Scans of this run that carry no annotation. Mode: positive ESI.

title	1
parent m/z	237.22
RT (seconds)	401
107.086  0.36
109.101  0.42
111.081  0.13
111.117  0.14
113.096  0.06
121.101  0.58
123.117  0.32
125.096  0.06
135.117  0.74
137.132  0.19
139.111  0.08
149.132  0.51
151.148  0.08
153.127  0.05
163.148  0.35
167.143  0.06
177.164  0.15
181.159  0.05
219.210  1.00
237.221  0.89
//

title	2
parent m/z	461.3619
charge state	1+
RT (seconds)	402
105.070  0.18
107.049  0.23
107.086  0.27
109.101  0.41
119.086  0.15
121.101  0.25
123.117  0.46
124.120  0.14
131.085  0.14
133.101  0.32
135.117  0.25
137.132  0.17
143.085  0.15
145.102  0.19
147.117  0.25
149.132  0.20
161.096  0.14
161.132  0.21
163.147  0.16
173.132  0.15
189.091  0.25
189.163  0.14
197.132  0.14
217.121  0.15
239.179  0.14
257.210  0.29
258.214  0.39
285.184  0.17
301.287  0.26
343.298  0.21
379.338  0.19
397.347  0.37
401.341  0.17
407.329  0.14
425.341  0.52
443.351  1.00
//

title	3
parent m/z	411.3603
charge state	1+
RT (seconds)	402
105.070  0.19
107.086  0.22
109.101  0.35
111.117  0.15
119.085  0.17
121.101  0.22
123.117  0.23
131.085  0.18
133.101  0.22
135.117  0.22
137.132  0.12
145.101  0.29
147.117  0.36
149.133  0.17
157.101  0.52
159.117  0.53
161.132  0.21
163.148  0.12
171.116  0.20
173.132  0.29
175.112  0.46
185.132  0.15
187.148  0.17
189.127  0.13
199.148  0.14
211.148  0.18
213.164  0.19
225.163  0.18
239.179  0.21
253.194  0.28
335.165  0.12
337.180  0.13
355.193  0.16
369.314  0.15
393.352  1.00
411.364  0.86
//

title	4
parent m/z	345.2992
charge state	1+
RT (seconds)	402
109.101  1.00
111.117  0.17
123.117  0.43
137.132  0.14
151.148  0.08
165.163  0.04
179.179  0.06
235.241  0.15
271.262  0.08
327.289  0.46
//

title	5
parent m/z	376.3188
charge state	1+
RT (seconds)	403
121.065  0.14
138.091  0.04
171.138  0.65
333.150  0.08
335.166  0.30
339.220  0.03
353.175  0.03
376.318  1.00
//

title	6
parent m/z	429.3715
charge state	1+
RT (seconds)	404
105.070  0.16
107.086  0.21
109.101  0.31
111.117  0.13
119.086  0.17
121.101  0.23
123.117  0.20
131.086  0.11
133.101  0.20
135.117  0.22
137.132  0.12
145.101  0.22
147.117  0.27
149.132  0.19
157.101  0.22
159.117  0.36
161.132  0.21
163.148  0.12
171.116  0.15
173.132  0.19
175.111  0.32
177.127  0.15
185.132  0.17
187.148  0.15
189.127  0.21
199.148  0.15
211.148  0.11
213.164  0.13
217.158  0.12
229.159  0.13
239.179  0.13
253.195  0.26
271.205  0.16
393.351  0.69
411.362  1.00
429.373  0.11
//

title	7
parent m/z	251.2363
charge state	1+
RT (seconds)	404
107.086  0.30
109.101  0.54
111.080  0.19
111.117  0.24
121.101  0.61
123.117  0.32
125.096  0.08
127.112  0.03
135.117  0.70
137.132  0.23
139.112  0.06
149.132  0.57
151.147  0.16
153.127  0.05
163.148  0.36
177.163  0.25
181.158  0.05
191.179  0.11
233.226  0.95
251.236  1.00
//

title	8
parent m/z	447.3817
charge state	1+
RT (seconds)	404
105.070  0.16
107.086  0.17
109.101  0.26
111.117  0.11
119.086  0.10
121.101  0.22
123.117  0.19
131.086  0.10
133.101  0.16
135.117  0.21
137.133  0.10
145.101  0.22
147.117  0.22
149.133  0.15
157.101  0.25
159.117  0.44
161.132  0.16
163.148  0.10
169.085  0.09
171.117  0.12
173.132  0.23
175.111  0.18
185.132  0.13
187.148  0.12
199.148  0.10
201.162  0.10
211.148  0.14
213.164  0.10
225.163  0.09
239.179  0.16
253.194  0.22
271.205  0.11
295.241  0.12
383.367  0.13
393.351  1.00
411.362  0.55
//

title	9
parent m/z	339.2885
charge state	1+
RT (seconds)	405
105.070  0.03
107.086  0.28
109.101  0.70
111.081  0.12
111.117  0.22
121.101  0.63
123.117  0.25
125.096  0.04
125.133  0.04
133.101  0.04
135.117  0.59
137.132  0.05
139.112  0.12
149.132  0.37
151.148  0.04
153.127  0.06
163.148  0.17
165.163  0.07
177.164  0.06
247.241  0.22
265.252  0.36
289.341  0.03
290.315  0.03
292.944  0.03
339.288  1.00
//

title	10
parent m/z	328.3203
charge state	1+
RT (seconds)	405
109.101  0.22
110.105  0.07
111.117  0.04
123.117  0.09
137.132  0.07
310.310  0.44
311.294  1.00
328.320  0.05
//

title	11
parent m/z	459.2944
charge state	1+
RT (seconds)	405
127.039  0.26
153.018  0.09
171.029  0.12
199.023  1.00
217.034  0.19
//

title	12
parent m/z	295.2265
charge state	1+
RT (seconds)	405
105.070  0.19
107.086  0.49
109.101  0.45
111.081  0.27
113.096  0.16
117.070  0.10
119.086  0.24
121.101  0.40
123.080  0.11
123.117  0.16
125.096  0.40
131.085  0.12
133.101  0.31
135.117  0.30
137.096  0.20
139.111  0.18
145.101  0.15
147.117  0.32
149.096  0.12
149.132  0.21
151.112  0.61
157.101  0.12
159.116  0.11
161.132  0.29
163.111  0.21
165.127  0.33
171.117  0.14
175.147  0.12
179.142  0.24
185.133  0.11
221.117  0.11
241.195  0.10
249.221  0.14
259.205  0.17
277.216  1.00
295.228  0.27
//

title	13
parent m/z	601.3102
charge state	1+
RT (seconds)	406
177.028  0.04
179.068  0.19
213.028  0.05
215.044  0.03
259.034  0.43
315.096  1.00
369.107  0.05
397.101  0.04
425.168  0.05
427.184  0.05
443.180  0.15
445.195  0.03
471.175  0.19
499.242  0.59
501.258  0.08
527.237  0.29
545.247  0.18
601.311  0.57
//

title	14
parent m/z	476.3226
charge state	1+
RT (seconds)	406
107.086  0.03
109.101  0.04
127.039  0.15
153.018  0.05
171.028  0.05
199.023  1.00
217.034  0.23
257.211  0.05
313.274  0.04
441.320  0.04
476.322  0.07
//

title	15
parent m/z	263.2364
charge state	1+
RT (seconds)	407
105.070  0.17
107.086  0.17
109.101  0.40
113.096  0.03
119.086  0.20
121.101  0.28
123.117  0.26
127.112  0.03
133.101  0.33
135.117  0.22
137.096  0.06
137.132  0.11
141.127  0.04
147.117  0.28
149.132  0.20
151.111  0.05
151.148  0.07
161.132  0.28
163.148  0.18
165.127  0.04
165.164  0.12
175.148  0.21
177.163  0.06
179.179  0.11
189.163  0.14
191.179  0.03
203.179  0.06
205.195  0.04
217.195  0.05
219.210  0.07
245.226  1.00
263.236  0.85
//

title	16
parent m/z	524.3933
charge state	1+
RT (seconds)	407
101.060  0.15
102.068  0.07
105.070  0.24
107.086  0.39
109.102  0.35
111.081  0.07
119.085  0.09
121.101  0.17
123.081  0.07
123.117  0.04
125.096  0.19
131.086  0.08
133.086  0.60
133.101  0.19
135.116  0.23
137.133  0.04
145.101  0.09
147.116  0.25
149.132  0.07
159.116  0.07
177.112  0.19
180.990  0.20
187.149  0.06
235.001  0.06
255.232  0.08
262.995  0.21
263.998  0.05
483.342  0.21
506.380  0.06
524.397  1.00
//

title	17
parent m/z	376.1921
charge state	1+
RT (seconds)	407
116.964  0.04
126.984  0.04
128.963  0.06
130.979  0.06
134.989  0.04
140.999  0.04
142.979  0.05
146.988  0.03
149.005  0.04
151.020  0.07
163.020  0.04
164.999  0.05
165.036  0.32
166.979  0.04
171.138  0.20
179.051  0.07
187.005  0.04
189.036  0.04
192.995  0.04
193.067  0.05
203.052  0.11
205.067  0.10
207.083  0.06
217.067  0.09
219.082  0.11
221.099  0.05
223.041  0.04
241.051  0.07
255.082  0.05
257.098  0.05
259.114  0.17
261.130  0.34
333.151  0.33
335.166  1.00
351.161  0.07
353.177  0.98
//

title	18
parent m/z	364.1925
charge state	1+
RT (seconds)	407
215.036  0.03
229.052  0.04
243.068  0.05
319.134  0.11
321.150  0.65
323.166  0.40
339.161  0.11
341.177  1.00
//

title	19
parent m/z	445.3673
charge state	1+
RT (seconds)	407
105.070  0.18
107.086  0.33
109.101  0.41
111.117  0.19
119.086  0.14
121.101  0.24
123.117  0.25
131.085  0.13
133.101  0.16
135.080  0.40
135.117  0.23
137.133  0.20
139.003  0.34
145.101  0.23
147.116  0.24
149.133  0.20
157.013  0.51
159.117  0.20
161.132  0.13
163.148  0.13
165.091  0.14
173.096  0.20
175.112  0.32
185.007  0.24
187.148  0.13
191.106  0.78
203.018  0.37
245.153  0.12
247.241  0.17
251.179  0.11
255.174  0.10
269.189  0.16
287.200  0.50
391.335  0.23
409.346  0.81
427.358  1.00
//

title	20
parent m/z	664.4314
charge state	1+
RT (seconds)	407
111.117  0.04
117.091  0.13
133.086  1.00
177.112  0.24
//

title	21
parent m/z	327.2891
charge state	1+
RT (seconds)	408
103.076  0.05
107.086  0.05
109.101  0.38
111.117  0.11
117.091  0.02
119.086  0.02
121.101  0.08
123.117  0.20
125.096  0.02
125.133  0.01
131.107  0.01
133.101  0.02
135.117  0.06
137.096  0.01
137.132  0.08
139.111  0.02
145.122  0.02
147.116  0.02
149.132  0.03
151.148  0.05
161.133  0.02
169.123  0.01
175.147  0.01
179.180  0.01
189.163  0.01
197.008  0.02
253.254  0.02
271.262  0.21
271.286  0.01
327.289  1.00
//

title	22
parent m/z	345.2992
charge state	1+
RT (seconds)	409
103.076  0.08
109.101  1.00
111.117  0.19
123.117  0.47
135.116  0.04
137.132  0.18
151.149  0.04
165.163  0.05
235.242  0.06
253.252  0.11
271.262  0.18
327.289  0.96
//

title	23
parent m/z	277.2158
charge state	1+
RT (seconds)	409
105.070  0.19
107.086  0.29
109.065  0.05
109.102  0.28
111.081  0.12
117.070  0.06
119.085  0.19
121.101  0.41
123.117  0.06
128.089  0.04
131.085  0.07
133.101  0.25
135.117  0.42
137.096  0.04
139.111  0.04
141.127  0.06
145.101  0.16
147.116  0.22
149.132  0.34
151.112  0.16
159.117  0.06
161.096  0.05
161.132  0.19
163.112  0.22
163.148  0.14
165.127  0.15
171.116  0.15
175.147  0.08
179.141  0.05
199.148  0.05
217.194  0.05
231.211  0.06
235.169  0.09
241.194  0.07
259.205  0.22
277.216  1.00
//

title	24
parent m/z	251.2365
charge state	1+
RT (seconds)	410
107.086  0.41
109.101  0.52
111.081  0.22
111.117  0.24
113.096  0.07
121.101  0.74
123.117  0.30
125.096  0.10
125.132  0.06
135.117  0.76
137.132  0.24
139.112  0.07
149.132  0.56
151.148  0.21
153.127  0.06
163.148  0.37
177.163  0.21
181.158  0.05
191.180  0.09
205.196  0.03
233.226  0.92
251.236  1.00
//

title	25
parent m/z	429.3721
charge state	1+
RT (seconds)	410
105.070  0.11
107.086  0.18
109.101  0.24
121.101  0.17
123.117  0.12
133.101  0.13
135.117  0.18
145.101  0.14
147.117  0.18
149.132  0.16
157.101  0.15
159.117  0.26
161.132  0.13
171.117  0.11
173.132  0.12
175.111  0.24
177.127  0.11
185.132  0.11
187.148  0.11
199.148  0.12
201.163  0.12
225.163  0.11
239.179  0.12
253.194  0.22
267.210  0.11
271.205  0.18
281.226  0.13
285.221  0.14
295.241  0.18
299.237  0.16
309.257  0.11
313.253  0.13
327.267  0.11
393.351  0.91
411.362  1.00
429.373  0.44
//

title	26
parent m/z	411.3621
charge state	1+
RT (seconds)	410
105.070  0.17
107.086  0.40
109.101  0.58
111.117  0.18
119.086  0.28
121.101  0.68
123.117  0.32
131.085  0.15
133.101  0.41
135.117  0.54
137.132  0.15
145.101  0.24
147.116  0.26
149.132  0.28
157.101  0.27
159.117  0.49
161.132  0.27
163.148  0.19
171.117  0.15
173.132  0.22
175.148  0.17
177.127  0.18
185.132  0.15
187.148  0.17
189.164  0.19
199.148  0.16
201.163  0.34
203.179  0.20
211.148  0.15
213.163  0.18
229.194  0.16
239.179  0.15
253.194  0.25
324.280  0.15
393.351  1.00
411.362  0.76
//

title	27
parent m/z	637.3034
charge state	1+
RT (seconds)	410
147.117  0.09
239.046  0.08
295.108  0.04
337.023  0.48
393.085  0.46
413.054  0.03
469.116  0.29
525.179  1.00
581.242  0.88
//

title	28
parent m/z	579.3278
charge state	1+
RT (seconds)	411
152.995  0.06
162.979  0.08
180.989  0.66
199.000  0.03
216.988  0.06
219.005  0.12
235.000  0.37
237.052  0.06
244.984  0.19
262.995  1.00
291.062  0.04
319.057  0.05
//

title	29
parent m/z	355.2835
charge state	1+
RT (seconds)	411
109.101  0.42
127.112  1.00
137.132  0.18
155.143  0.60
355.284  0.37
//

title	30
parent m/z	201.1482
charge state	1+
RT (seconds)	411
103.076  0.09
109.101  0.30
127.112  0.65
145.122  0.39
201.148  1.00
//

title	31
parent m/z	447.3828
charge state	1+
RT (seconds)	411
105.070  0.10
107.086  0.21
109.101  0.34
111.117  0.16
119.086  0.13
121.101  0.39
123.117  0.15
131.085  0.12
133.101  0.19
135.117  0.24
137.132  0.09
145.101  0.17
147.117  0.27
149.132  0.18
157.101  0.16
159.117  0.25
161.132  0.15
163.148  0.14
173.132  0.18
175.112  0.10
185.132  0.14
187.148  0.14
189.164  0.10
199.149  0.11
201.163  0.10
211.148  0.10
225.162  0.12
253.194  0.23
271.205  0.16
281.226  0.10
295.241  0.21
383.370  0.14
393.351  1.00
411.362  0.70
412.326  0.15
429.378  0.23
//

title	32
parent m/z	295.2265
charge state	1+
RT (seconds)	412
105.070  0.25
107.086  0.56
109.101  0.65
111.081  0.19
113.096  0.06
119.085  0.29
121.101  0.33
123.081  0.07
123.117  0.21
125.096  0.55
131.086  0.09
133.101  0.32
135.117  0.32
137.096  0.16
137.132  0.07
139.111  0.09
145.101  0.18
147.117  0.36
149.133  0.24
151.112  0.61
159.117  0.09
161.132  0.35
163.111  0.16
165.127  0.23
171.116  0.16
175.148  0.19
177.128  0.07
179.143  0.20
185.133  0.09
189.112  0.18
221.117  0.08
231.212  0.07
241.194  0.09
249.220  0.09
259.206  0.11
277.216  1.00
//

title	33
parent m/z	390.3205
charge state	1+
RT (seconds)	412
109.101  0.10
127.112  0.38
137.132  0.06
145.122  0.08
155.143  0.28
173.117  0.04
173.153  0.08
201.148  0.91
229.179  1.00
355.283  0.29
//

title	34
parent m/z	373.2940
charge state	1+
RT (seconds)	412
103.076  0.06
109.101  0.20
127.112  0.54
137.132  0.09
145.122  0.15
155.143  0.38
173.117  0.07
173.153  0.12
201.148  0.97
229.179  1.00
257.211  0.03
355.284  0.19
//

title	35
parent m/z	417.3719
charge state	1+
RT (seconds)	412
105.070  0.11
107.086  0.09
109.101  0.14
111.117  0.08
119.086  0.06
121.101  0.10
123.080  0.04
123.117  0.10
131.085  0.07
133.101  0.13
135.117  0.12
137.132  0.05
145.101  0.11
147.117  0.12
149.023  0.04
149.132  0.09
159.117  0.34
161.132  0.11
163.148  0.07
173.132  0.15
175.148  0.08
177.127  0.08
185.132  0.04
187.148  0.12
189.164  0.06
199.147  0.08
201.163  0.14
213.163  0.12
215.178  0.06
227.179  0.07
241.194  0.12
255.210  0.09
261.257  0.04
341.317  0.04
381.351  0.56
399.362  1.00
//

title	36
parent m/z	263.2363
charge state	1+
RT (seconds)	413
105.070  0.18
107.086  0.24
109.101  0.56
112.870  0.04
113.096  0.05
119.086  0.23
121.101  0.30
123.117  0.41
133.101  0.43
135.117  0.27
137.132  0.22
147.117  0.29
149.133  0.23
151.148  0.15
161.132  0.33
163.148  0.27
165.163  0.06
175.149  0.30
177.164  0.04
179.107  0.04
179.179  0.05
189.164  0.07
245.226  0.90
263.236  1.00
//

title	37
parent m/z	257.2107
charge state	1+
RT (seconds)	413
103.076  0.14
109.101  0.48
117.091  0.05
123.117  0.10
131.106  0.03
165.163  0.05
183.174  0.21
201.185  0.30
219.195  0.03
257.210  1.00
//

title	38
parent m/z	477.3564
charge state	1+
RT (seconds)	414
107.086  0.10
109.101  0.15
111.117  0.10
119.085  0.09
121.101  0.11
123.117  0.07
131.085  0.07
133.101  0.12
135.117  0.11
145.101  0.09
147.116  0.10
149.132  0.07
159.117  0.12
161.132  0.08
173.132  0.08
177.089  0.11
191.106  0.07
245.152  0.10
259.169  0.07
273.185  0.11
283.264  0.15
301.214  0.09
308.112  0.11
309.115  0.13
319.224  0.20
353.319  0.25
364.175  0.11
365.177  0.13
367.334  0.09
369.349  0.08
395.327  0.10
399.325  1.00
413.340  0.93
431.350  0.24
441.332  0.15
459.348  0.15
//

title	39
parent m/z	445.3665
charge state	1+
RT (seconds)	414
105.070  0.11
107.086  0.18
109.065  0.11
109.101  0.26
111.117  0.15
119.086  0.10
121.065  0.09
121.101  0.20
123.117  0.16
131.085  0.12
133.101  0.19
135.117  0.28
137.132  0.11
143.085  0.09
145.101  0.21
147.117  0.16
149.132  0.17
155.085  0.09
159.117  0.13
161.132  0.14
163.148  0.16
171.117  0.09
173.096  0.19
177.164  0.10
185.132  0.09
191.106  0.13
199.148  0.11
269.190  0.11
275.273  0.14
367.336  0.12
381.353  0.17
385.347  0.15
391.335  0.11
409.347  0.35
427.357  0.60
445.369  1.00
//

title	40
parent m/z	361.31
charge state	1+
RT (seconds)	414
105.070  0.33
107.086  0.63
109.101  0.73
111.117  0.27
119.086  0.43
121.101  0.63
123.117  0.43
133.101  0.60
135.117  0.49
137.132  0.20
139.075  0.17
145.101  0.10
147.117  0.56
149.096  0.10
149.132  0.42
153.091  0.19
159.116  0.14
161.132  1.00
163.148  0.30
167.106  0.15
175.148  0.47
177.163  0.25
179.106  0.15
181.122  0.13
189.163  0.47
191.179  0.12
193.122  0.13
203.143  0.15
203.179  0.30
207.138  0.13
217.195  0.20
221.154  0.29
301.289  0.49
333.248  0.39
343.297  0.10
361.312  0.13
//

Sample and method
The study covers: Homo sapiens, Felis catus
Mass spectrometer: qExactive
Study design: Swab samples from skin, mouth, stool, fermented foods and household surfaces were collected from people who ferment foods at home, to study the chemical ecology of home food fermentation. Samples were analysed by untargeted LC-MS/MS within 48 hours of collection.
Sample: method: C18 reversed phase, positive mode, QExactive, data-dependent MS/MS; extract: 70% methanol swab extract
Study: Fermentation Festival Samples GNPS
Keywords: Fermentation
